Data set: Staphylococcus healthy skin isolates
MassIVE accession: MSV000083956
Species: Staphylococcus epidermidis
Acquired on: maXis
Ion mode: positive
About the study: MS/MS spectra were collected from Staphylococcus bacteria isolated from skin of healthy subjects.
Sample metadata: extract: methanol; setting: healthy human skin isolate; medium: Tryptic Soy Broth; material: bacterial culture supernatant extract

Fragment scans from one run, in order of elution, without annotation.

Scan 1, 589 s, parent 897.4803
          mass    Intensity %
       163.111             20
       219.180             11
       287.170              9
       355.073              7
       415.155              8
       528.278             10
       563.088              7
       563.153             10
       563.229            100
       564.227             38
       565.224             11
       593.544              8
       619.193             12
       619.293             51
       620.289             32
       621.273              9
       675.356             42
       676.345             11
       676.387             12
       677.370             13
       729.292             48
       730.223             10
       730.300             20
       731.256              7
       731.308              8
       777.525              7
       785.361             19
       786.340             13

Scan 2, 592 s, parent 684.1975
          mass    Intensity %
       132.090             32
       149.057             22
       207.034             24
       221.072             25
       227.032             26
       239.072             23
       239.094             45
       255.233             30
       262.143             26
       266.995             24
       269.982             25
       284.979             28
       285.031             27
       297.098             22
       305.000             23
       341.014             33
       359.022             85
       360.028             23
       361.024             42
       372.094             25
       418.995             31
       429.088            100
       430.099             30
       512.331             22
       555.013             23
       569.352             32
       597.965             24
       598.589             30

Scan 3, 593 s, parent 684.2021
          mass    Intensity %
       147.061             12
       167.058             10
       239.091             60
       240.053             13
       241.084             14
       248.979             13
       281.178             13
       282.046             12
       295.167             11
       299.059             24
       301.058             16
       328.006             22
       340.986             12
       342.009             14
       343.017             26
       355.019             13
       355.066             23
       359.033             64
       360.024             25
       382.029             15
       409.096             14
       429.083             48
       430.083             37
       432.088             14
       449.098             14
       475.003             12
       597.965             16
       684.192            100

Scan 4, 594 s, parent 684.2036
          mass    Intensity %
       115.080             18
       149.042             18
       167.048             12
       241.034             13
       243.901             13
       245.926             13
       261.905             13
       285.017             30
       285.988             12
       299.074             18
       300.070             13
       329.162             14
       341.989             14
       343.013             36
       355.066             16
       356.071             21
       358.999             15
       359.040             32
       360.017             15
       360.986             14
       373.075             13
       391.138             12
       401.961             12
       429.084             39
       430.089             22
       597.944             19
       651.146             11
       684.202            100

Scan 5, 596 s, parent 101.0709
          mass    Intensity %
       100.113             12
       101.071            100
       101.361              3

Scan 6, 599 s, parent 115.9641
          mass    Intensity %
        92.949              5
        98.960              5
       102.957              5
       104.950              4
       106.877              3
       106.937              3
       115.964            100

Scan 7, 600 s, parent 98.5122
          mass    Intensity %
        78.000             20
        90.504             31
        98.515            100
